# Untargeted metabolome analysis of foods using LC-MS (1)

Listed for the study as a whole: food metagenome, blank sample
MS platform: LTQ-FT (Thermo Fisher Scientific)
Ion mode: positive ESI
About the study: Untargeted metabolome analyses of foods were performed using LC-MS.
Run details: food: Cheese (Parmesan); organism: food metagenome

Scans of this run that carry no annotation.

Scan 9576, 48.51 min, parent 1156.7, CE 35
strong (>30%): 979.3 1106.3 1110.5 1111.7 1119.6 1121.6 1126.2 1127.5 1137.1 1137.9

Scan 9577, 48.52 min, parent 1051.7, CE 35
strong (>30%): 558.3 742.3 782.7 855.4 865.2 874.3 938.7 1005.7 1014.4 1033.3

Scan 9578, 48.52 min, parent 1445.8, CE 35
strong (>30%): 1236.8 1309.3 1326.1 1385.5 1390.7 1406.6 1416.0 1421.5 1425.5 1432.4

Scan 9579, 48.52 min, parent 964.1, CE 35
strong (>30%): 683.5 820.9 853.8 902.3 918.1 919.5 939.4 941.2 942.4 944.1

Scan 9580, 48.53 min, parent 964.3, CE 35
strong (>30%): 843.8 871.9 905.0 915.7 918.0 927.7 936.4 937.6 940.7 945.1

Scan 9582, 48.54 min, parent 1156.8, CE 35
strong (>30%): 1014.3 1019.8 1082.6 1114.2 1119.7 1123.8 1129.4 1132.7 1133.9 1136.7

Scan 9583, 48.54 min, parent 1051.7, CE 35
strong (>30%): 672.5 800.0 849.4 917.5 939.8 952.8 1008.1 1016.5 1023.5 1033.8

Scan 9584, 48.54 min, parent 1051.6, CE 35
strong (>30%): 561.7 600.5 853.2 881.4 900.4 981.8 1006.8 1032.8 1034.7
medium (5-30%): 325.8

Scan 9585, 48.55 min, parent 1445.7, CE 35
strong (>30%): 1238.3 1284.4 1362.0 1407.0 1411.3 1415.9 1420.7 1426.6 1427.5
medium (5-30%): 1308.5

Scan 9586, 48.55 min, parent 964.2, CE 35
strong (>30%): 470.1 588.4 797.5 835.7 935.0
medium (5-30%): 314.7 453.7 583.1 686.4 904.1

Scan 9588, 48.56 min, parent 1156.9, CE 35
strong (>30%): 1109.7 1124.7 1129.5 1133.3 1134.6
medium (5-30%): 626.7 1039.8 1056.8 1094.8 1132.2

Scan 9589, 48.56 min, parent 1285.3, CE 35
strong (>30%): 1151.9 1209.0 1224.6 1256.3 1257.3 1259.1 1260.0 1261.3 1266.7 1267.4

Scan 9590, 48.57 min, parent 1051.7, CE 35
strong (>30%): 520.2 594.2 663.3 743.8 809.4 849.1 886.8 1033.6 1034.4 1035.9

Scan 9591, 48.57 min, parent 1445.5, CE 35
strong (>30%): 1238.6 1309.3 1415.8 1419.8 1425.8
medium (5-30%): 1248.9 1261.5 1274.9 1406.6 1408.9

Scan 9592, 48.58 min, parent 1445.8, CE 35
strong (>30%): 1162.5 1288.7 1289.5 1384.4 1386.9 1390.4 1406.9 1416.0 1416.8 1426.2

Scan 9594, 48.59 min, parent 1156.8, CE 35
strong (>30%): 1052.2 1070.4 1112.4 1120.8 1121.6 1127.4 1132.1 1136.0 1137.3 1139.6

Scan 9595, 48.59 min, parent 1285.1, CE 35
strong (>30%): 1151.7 1152.8 1200.0 1238.5 1254.5 1256.5 1258.8 1259.7 1260.7 1261.6

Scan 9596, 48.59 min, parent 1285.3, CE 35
strong (>30%): 899.6 1151.8 1153.1 1201.6 1212.5 1238.3 1254.6 1256.0 1256.7 1257.8

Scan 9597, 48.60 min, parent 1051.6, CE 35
strong (>30%): 614.4 973.6 1006.5
medium (5-30%): 654.6 684.6 722.5 920.5 931.3 1007.8 1008.9

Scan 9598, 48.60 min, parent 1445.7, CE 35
strong (>30%): 1231.7 1238.7 1282.9 1288.5 1382.7 1403.5 1407.7 1415.5 1416.2 1426.7

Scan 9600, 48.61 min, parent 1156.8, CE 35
strong (>30%): 945.4 1003.4 1012.8 1109.7 1117.8 1119.4 1120.9 1130.3 1136.7 1139.2

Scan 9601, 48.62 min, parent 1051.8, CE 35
strong (>30%): 661.2 939.6 981.5 985.7 1023.7 1033.6 1035.8 1036.6
medium (5-30%): 826.7 957.1

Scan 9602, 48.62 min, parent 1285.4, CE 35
strong (>30%): 1258.7 1261.3
medium (5-30%): 1151.8 1227.2 1252.0 1257.5 1259.3 1264.8 1265.7 1268.8

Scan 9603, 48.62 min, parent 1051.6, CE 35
strong (>30%): 308.2 604.8 694.8 750.7 783.0 944.6 1008.9 1013.8 1033.7 1034.5

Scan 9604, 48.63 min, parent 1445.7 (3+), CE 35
strong (>30%): 1967.2 1986.2 1987.8 1997.3
medium (5-30%): 1239.0 1288.7 1954.5 1964.1 1976.6 1980.1

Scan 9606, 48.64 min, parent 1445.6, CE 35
strong (>30%): 1288.9 1308.2 1313.7 1387.4 1400.9 1401.8 1415.3 1416.2 1417.2 1427.8

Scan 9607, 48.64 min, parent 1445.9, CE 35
strong (>30%): 1094.9 1151.8 1153.0 1205.3 1287.6 1402.0 1406.5 1414.3 1416.6 1424.6

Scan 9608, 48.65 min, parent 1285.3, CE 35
strong (>30%): 1009.1 1011.2 1162.6 1192.0 1201.6 1202.6 1226.6 1243.2 1255.9 1261.2

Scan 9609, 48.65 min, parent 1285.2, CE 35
strong (>30%): 979.7 1042.1 1200.6 1204.4 1230.3 1250.7 1259.1 1261.2 1265.0 1267.2

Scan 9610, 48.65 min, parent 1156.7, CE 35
strong (>30%): 326.3 643.6 682.4 873.0 977.1 1084.5 1117.7 1122.0 1132.2 1138.2

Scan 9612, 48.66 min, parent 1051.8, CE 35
strong (>30%): 797.9 834.7 872.8 938.9 940.0 972.0 976.6 1023.6 1033.5 1035.5

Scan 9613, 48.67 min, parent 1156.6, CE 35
strong (>30%): 896.8 994.7 1035.8 1109.7 1113.4 1114.7 1128.5 1129.2 1137.0 1138.7

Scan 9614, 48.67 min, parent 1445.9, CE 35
strong (>30%): 1287.5 1416.4 1424.5
medium (5-30%): 1233.3 1235.5 1329.7 1362.2 1368.3 1426.6 1427.5

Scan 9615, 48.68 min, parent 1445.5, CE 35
strong (>30%): 1247.8 1416.7 1427.1
medium (5-30%): 942.6 1253.3 1285.0 1329.6 1423.9 1427.9 1432.2

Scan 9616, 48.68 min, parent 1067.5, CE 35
strong (>30%): 539.5 695.4 738.1 851.6 893.7 897.7 918.7 1018.2 1046.8 1050.9

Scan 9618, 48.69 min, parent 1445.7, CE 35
strong (>30%): 1283.7 1288.9 1384.6 1388.9 1391.9 1406.9 1415.2 1417.1 1420.0 1425.8

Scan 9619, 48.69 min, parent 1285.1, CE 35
strong (>30%): 608.8 672.6 831.6 848.8 853.6 882.1 1179.3 1253.4 1269.2
medium (5-30%): 1037.7

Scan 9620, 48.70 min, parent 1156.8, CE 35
strong (>30%): 763.8 968.0 1056.8 1073.6 1086.1 1094.4 1106.8 1120.8 1122.6 1133.3

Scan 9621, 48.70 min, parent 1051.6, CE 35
strong (>30%): 474.0 529.9 611.5 621.4 689.7 706.6 764.6 768.9 993.8
medium (5-30%): 925.6

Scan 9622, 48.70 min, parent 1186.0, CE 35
strong (>30%): 791.9 811.5 829.6 1094.7 1133.7 1151.2 1152.6 1157.1 1160.0 1168.9

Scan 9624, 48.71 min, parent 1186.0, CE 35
strong (>30%): 616.0 1051.1 1068.1 1072.1 1107.6 1157.7 1159.9 1160.7 1164.7
medium (5-30%): 617.3

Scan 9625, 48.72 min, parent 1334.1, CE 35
strong (>30%): 1315.4
medium (5-30%): 1151.9 1229.2 1232.8 1239.2 1277.6 1296.9 1304.7 1312.7 1316.9

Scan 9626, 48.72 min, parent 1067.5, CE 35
strong (>30%): 602.2 886.0 915.4 921.7 923.1 946.1 950.0 983.9 1010.7 1044.4

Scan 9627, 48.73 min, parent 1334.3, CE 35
strong (>30%): 1064.8 1278.9 1315.5
medium (5-30%): 1094.6 1151.8 1232.7 1276.6 1279.6 1296.9 1305.0

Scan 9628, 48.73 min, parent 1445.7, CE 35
strong (>30%): 1151.9 1235.1 1283.7 1287.6 1382.6 1416.4 1424.5 1425.7 1428.2
medium (5-30%): 1288.9

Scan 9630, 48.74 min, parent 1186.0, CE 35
strong (>30%): 829.4 1141.7 1151.2 1159.7
medium (5-30%): 759.1 1066.2 1094.8 1149.1 1160.8 1163.6

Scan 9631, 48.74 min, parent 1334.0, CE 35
strong (>30%): 684.6 1030.5 1065.6 1280.1 1304.0
medium (5-30%): 1067.6 1205.7 1246.2 1269.3 1298.9

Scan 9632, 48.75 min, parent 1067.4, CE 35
strong (>30%): 639.5 673.3 836.4 845.1 854.8 895.8 925.8 966.6 1010.9 1050.0

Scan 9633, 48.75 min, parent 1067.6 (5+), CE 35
strong (>30%): 1987.8 1988.8 1989.8 1994.1
medium (5-30%): 1938.4 1947.6 1972.2 1990.7 1992.6 1997.2

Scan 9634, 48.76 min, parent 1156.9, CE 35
strong (>30%): 500.6 613.8 682.4 884.9 968.2 969.9 1055.7
medium (5-30%): 741.7 757.8 1025.8

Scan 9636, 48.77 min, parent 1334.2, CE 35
strong (>30%): 1305.3 1313.4
medium (5-30%): 613.3 670.5 671.5 781.9 994.8 1067.2 1104.8 1231.8

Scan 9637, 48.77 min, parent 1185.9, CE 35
strong (>30%): 770.7 979.9 1129.6 1135.0 1147.3 1149.4 1161.7 1164.0 1170.8
medium (5-30%): 973.9

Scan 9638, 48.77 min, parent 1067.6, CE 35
strong (>30%): 566.3 676.9 765.4 873.0 927.7 1018.6 1028.3 1030.5 1048.1 1049.5

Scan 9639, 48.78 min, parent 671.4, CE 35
strong (>30%): 473.4

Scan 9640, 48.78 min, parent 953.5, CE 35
strong (>30%): 489.3 709.5
medium (5-30%): 560.4 567.3 638.5 681.4 691.4 806.4 935.4
weak (<5%): 610.4

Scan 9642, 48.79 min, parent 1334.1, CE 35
strong (>30%): 1315.2 1316.0 1316.8
medium (5-30%): 1068.9 1097.6 1122.6 1143.8 1152.9 1228.5 1256.6

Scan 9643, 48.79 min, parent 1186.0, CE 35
strong (>30%): 872.5 1003.4 1081.0 1094.5 1120.0 1157.9 1167.6
medium (5-30%): 865.7 899.2 1163.5

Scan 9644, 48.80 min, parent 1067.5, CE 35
strong (>30%): 591.4 920.1 921.6 945.2 971.8 1039.5 1047.2 1049.5 1051.1 1053.8

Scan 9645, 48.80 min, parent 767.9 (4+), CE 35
strong (>30%): 1953.0 1973.0 1982.2 1984.3
medium (5-30%): 968.8 1944.6 1965.0 1981.3 1987.2 1996.9

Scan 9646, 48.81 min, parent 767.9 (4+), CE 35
strong (>30%): 726.8 755.3 860.3 935.8 968.8
medium (5-30%): 778.9 1132.4 1168.0 1975.4 1986.1

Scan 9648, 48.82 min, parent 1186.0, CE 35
strong (>30%): 877.6 984.6 1048.0 1119.4 1157.5 1160.0
medium (5-30%): 734.7 988.8 1016.9 1086.6

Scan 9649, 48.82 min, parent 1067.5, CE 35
strong (>30%): 712.8 733.3 739.4 841.6 986.2 1007.9 1043.0 1047.4
medium (5-30%): 991.8 1049.8

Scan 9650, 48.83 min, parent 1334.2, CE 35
strong (>30%): 1315.3
medium (5-30%): 984.6 1064.5 1097.3 1150.5 1152.0 1204.4 1220.2 1279.1 1304.9

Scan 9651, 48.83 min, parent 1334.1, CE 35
strong (>30%): 1256.4 1315.6
medium (5-30%): 777.6 912.5 1024.8 1064.6 1081.3 1203.3 1204.8 1283.9

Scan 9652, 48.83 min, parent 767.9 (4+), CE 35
strong (>30%): 726.8 755.3 779.1 860.4 935.8 968.8 1979.2
medium (5-30%): 1132.5 1168.4 1914.5

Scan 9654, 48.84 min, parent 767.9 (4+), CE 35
strong (>30%): 726.8 755.4 779.1 860.4 935.8 968.8 1951.8 1973.2 1974.8 1982.7

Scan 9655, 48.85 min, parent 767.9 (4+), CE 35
strong (>30%): 726.8 755.4 779.0 860.4 935.8 968.8
medium (5-30%): 722.3 735.4 1132.4 1167.7

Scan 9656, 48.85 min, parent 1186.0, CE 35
strong (>30%): 731.4 880.2 1047.0 1063.8 1147.8 1150.8
medium (5-30%): 955.6 1000.1 1127.1 1157.9

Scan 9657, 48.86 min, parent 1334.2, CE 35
strong (>30%): 1315.5
medium (5-30%): 1064.6 1094.8 1151.9 1232.7 1237.6 1278.7 1297.0 1304.9 1316.6

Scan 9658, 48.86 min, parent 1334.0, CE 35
strong (>30%): 1305.0 1315.4 1316.6
medium (5-30%): 615.9 782.6 1191.3 1287.8 1298.9 1305.8 1313.3

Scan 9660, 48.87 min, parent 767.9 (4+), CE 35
strong (>30%): 726.8 755.3 779.0 860.4 935.7 968.7
medium (5-30%): 1132.6 1954.7 1959.9 1981.9

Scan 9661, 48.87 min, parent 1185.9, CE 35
strong (>30%): 829.6 1159.9
medium (5-30%): 637.5 638.5 734.0 830.6 931.3 936.5 985.8 1025.7

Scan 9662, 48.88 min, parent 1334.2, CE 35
strong (>30%): 1305.1 1315.4
medium (5-30%): 1012.2 1064.7 1151.5 1232.8 1287.2 1297.0 1312.9 1318.2

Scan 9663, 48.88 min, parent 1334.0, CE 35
strong (>30%): 1012.4 1255.7 1279.1 1315.7
medium (5-30%): 953.3 1067.6 1239.8 1262.6 1271.8 1310.5

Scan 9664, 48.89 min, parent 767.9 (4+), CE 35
strong (>30%): 726.9 755.5 779.1 860.5 935.9 968.9
medium (5-30%): 722.3 1132.5 1168.0 1979.7

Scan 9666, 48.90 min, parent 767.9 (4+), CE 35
strong (>30%): 726.9 755.4 779.1 860.6 935.9 968.9
medium (5-30%): 722.3 735.5 1970.4 1999.9

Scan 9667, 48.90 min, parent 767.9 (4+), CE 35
strong (>30%): 1848.5 1893.2 1903.3 1947.7 1952.8 1957.1 1973.9 1974.7 1992.9 1999.9

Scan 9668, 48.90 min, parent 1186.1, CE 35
strong (>30%): 664.6 829.0 883.0 1118.9
medium (5-30%): 342.3 528.0 834.5 904.7 1086.4 1129.3

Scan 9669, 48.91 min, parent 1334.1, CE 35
strong (>30%): 1064.6 1297.0 1305.0 1315.5
medium (5-30%): 731.2 898.6 1151.8 1237.3 1303.0 1316.7

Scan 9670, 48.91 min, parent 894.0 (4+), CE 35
strong (>30%): 851.8
medium (5-30%): 817.2 852.8 946.4 984.3 1017.1 1135.4 1968.8 1978.3
weak (<5%): 1049.4

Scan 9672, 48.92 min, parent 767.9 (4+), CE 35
strong (>30%): 726.9 755.4 779.2 860.5 936.0 968.9
medium (5-30%): 722.3 735.3 1132.9 1168.4

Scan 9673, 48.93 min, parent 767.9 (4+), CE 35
strong (>30%): 1921.1 1934.9 1962.8 1966.4 1985.2 1988.6 1994.2 1995.7
medium (5-30%): 1864.5 1931.1

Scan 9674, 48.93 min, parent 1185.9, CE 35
strong (>30%): 931.3 1064.2 1078.8 1098.8 1146.0 1151.2 1156.9 1162.3 1163.5 1164.8

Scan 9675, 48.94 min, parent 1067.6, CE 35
strong (>30%): 408.6 481.1 653.9 744.2 834.6 937.0 949.6 1049.4
medium (5-30%): 775.6 1053.7

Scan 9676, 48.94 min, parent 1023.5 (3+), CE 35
strong (>30%): 1132.4 1167.9 1289.9
medium (5-30%): 735.4 806.4 968.8 1082.9 1949.4 1985.3 1990.6

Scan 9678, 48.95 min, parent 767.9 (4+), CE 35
strong (>30%): 1889.4 1965.4 1973.6
medium (5-30%): 1935.9 1952.3 1979.1 1981.1 1986.6 1990.1 1996.6

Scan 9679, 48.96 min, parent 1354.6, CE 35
strong (>30%): 1106.2 1254.6 1263.1 1273.7 1302.0 1318.1 1323.5 1329.3 1330.1 1339.0

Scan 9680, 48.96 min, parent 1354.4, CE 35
strong (>30%): 1105.5 1152.3 1204.3 1257.7 1282.5 1312.1 1320.5 1339.0
medium (5-30%): 958.5 1295.4

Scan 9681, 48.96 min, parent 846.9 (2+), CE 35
strong (>30%): 560.3 1133.7 1134.6 1204.7 1205.8
medium (5-30%): 489.3 659.3 1034.6 1448.8 1449.9

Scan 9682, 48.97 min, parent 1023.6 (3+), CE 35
strong (>30%): 1132.3 1167.8
medium (5-30%): 735.3 806.5 968.6 1289.7 1921.5 1931.5 1974.5 1985.7

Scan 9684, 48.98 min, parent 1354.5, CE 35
strong (>30%): 634.5 1105.4 1152.1 1207.5 1213.7 1311.8 1320.8 1325.5 1338.5
medium (5-30%): 1273.5

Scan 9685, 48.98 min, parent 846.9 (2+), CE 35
strong (>30%): 560.3 1133.7 1134.8 1204.7 1205.7
medium (5-30%): 489.3 561.4 1034.6 1448.8 1449.9

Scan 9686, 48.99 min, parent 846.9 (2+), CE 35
strong (>30%): 560.4 1133.6 1204.7
medium (5-30%): 489.3 659.2 725.0 1034.6 1448.9
weak (<5%): 245.3 887.6

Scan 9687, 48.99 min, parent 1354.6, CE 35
strong (>30%): 1105.6 1273.6 1302.2 1312.0 1325.3 1338.8
medium (5-30%): 1130.1 1151.9 1204.0

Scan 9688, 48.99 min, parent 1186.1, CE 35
strong (>30%): 638.4 700.0 975.3 1021.7 1028.7 1055.2 1171.1
medium (5-30%): 732.8 1000.9 1048.8

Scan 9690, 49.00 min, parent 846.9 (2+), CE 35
strong (>30%): 560.4 1133.7 1204.8
medium (5-30%): 489.3 659.3 725.0 740.6 1034.5 1448.9
weak (<5%): 806.3

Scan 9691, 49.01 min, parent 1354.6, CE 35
strong (>30%): 1105.6 1151.7 1236.7 1273.6 1289.1 1311.4 1320.3 1325.5 1337.8 1338.7

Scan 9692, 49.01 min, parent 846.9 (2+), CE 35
strong (>30%): 560.3 1133.7 1134.7 1204.7 1205.7
medium (5-30%): 489.3 561.3 1034.7 1448.8 1449.9

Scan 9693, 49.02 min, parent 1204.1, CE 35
strong (>30%): 648.0 661.6 676.6 990.8 1075.3 1089.5 1165.3 1171.7 1175.1 1186.9

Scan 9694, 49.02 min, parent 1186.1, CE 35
strong (>30%): 1146.4 1151.3 1158.0
medium (5-30%): 1076.0 1086.2 1109.6 1152.1 1155.4 1162.8 1167.7

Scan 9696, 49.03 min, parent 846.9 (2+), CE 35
strong (>30%): 560.4 1133.7 1204.7
medium (5-30%): 489.2 1034.7 1448.9
weak (<5%): 245.1 740.5 773.6 887.6

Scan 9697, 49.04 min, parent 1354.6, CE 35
strong (>30%): 1095.0 1105.4 1273.9 1289.6 1296.9 1302.2 1320.4 1325.3 1336.4 1338.9

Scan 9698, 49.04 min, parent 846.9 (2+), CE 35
strong (>30%): 560.3 1133.7 1134.7 1204.7 1205.7
medium (5-30%): 489.3 1034.6 1135.8 1448.8 1449.8

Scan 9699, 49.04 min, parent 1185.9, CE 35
strong (>30%): 1108.3 1151.4
medium (5-30%): 414.3 653.4 662.5 747.4 1057.1 1057.9 1147.8 1167.6

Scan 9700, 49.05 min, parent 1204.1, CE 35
strong (>30%): 993.7 1068.5 1078.9 1098.4 1108.7 1149.7 1175.6 1177.9 1185.6 1186.5

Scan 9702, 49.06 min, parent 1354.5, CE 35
strong (>30%): 732.0 1053.9 1098.9 1238.9 1244.8 1274.2 1303.0 1325.9 1332.3 1337.9

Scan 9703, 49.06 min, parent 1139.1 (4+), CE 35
strong (>30%): 1852.8 1966.6 1980.6 1984.4 1987.6 1993.8 1999.3
medium (5-30%): 1871.3 1889.9 1992.6

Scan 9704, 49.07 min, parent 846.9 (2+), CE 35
strong (>30%): 560.3 1133.7 1134.7 1204.7 1205.7
medium (5-30%): 489.3 725.2 1034.7 1448.8 1449.8

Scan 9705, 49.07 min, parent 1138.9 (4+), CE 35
strong (>30%): 1014.0 1238.1 1925.8 1932.0 1949.2 1971.0 1979.5
medium (5-30%): 1189.1 1946.7 1974.6

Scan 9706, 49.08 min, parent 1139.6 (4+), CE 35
strong (>30%): 1238.4 1992.2
medium (5-30%): 840.6 1014.3 1051.6 1084.4 1189.4 1967.9 1991.3 1998.5

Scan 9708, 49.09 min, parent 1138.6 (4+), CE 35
strong (>30%): 1238.3 1952.9 1996.0 1998.5 1999.5
medium (5-30%): 1013.9 1014.5 1189.2 1896.6 1996.7

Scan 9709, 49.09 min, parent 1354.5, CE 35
strong (>30%): 731.0 746.2 977.4 1263.0 1277.5 1294.6
medium (5-30%): 568.0 923.0 986.5 1265.2

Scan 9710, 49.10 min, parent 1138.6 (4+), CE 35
strong (>30%): 1945.8 1950.7 1961.3 1969.6 1983.7
medium (5-30%): 1891.9 1962.5 1965.6 1979.0 1998.8

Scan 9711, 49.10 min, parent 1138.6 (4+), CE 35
strong (>30%): 1994.9
medium (5-30%): 1911.7 1925.3 1954.4 1973.5 1976.5 1980.0 1983.9 1991.6 1997.8

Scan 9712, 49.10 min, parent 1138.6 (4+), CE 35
strong (>30%): 1238.4
medium (5-30%): 840.5 1014.3 1051.6 1084.5 1189.4 1939.8 1959.4 1960.7 1992.1

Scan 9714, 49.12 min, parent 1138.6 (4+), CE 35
strong (>30%): 1974.5 1990.7
medium (5-30%): 1860.0 1933.7 1956.3 1981.9 1984.7 1987.1 1993.8 1998.6

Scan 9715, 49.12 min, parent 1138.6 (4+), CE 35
strong (>30%): 1238.2 1973.2 1980.8 1983.3 1992.1
medium (5-30%): 1014.1 1189.3 1955.2 1971.7 1984.6

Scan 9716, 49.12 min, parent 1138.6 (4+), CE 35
strong (>30%): 1238.5
medium (5-30%): 840.5 1014.2 1051.7 1084.5 1189.4 1903.3 1950.7 1957.3 1968.7
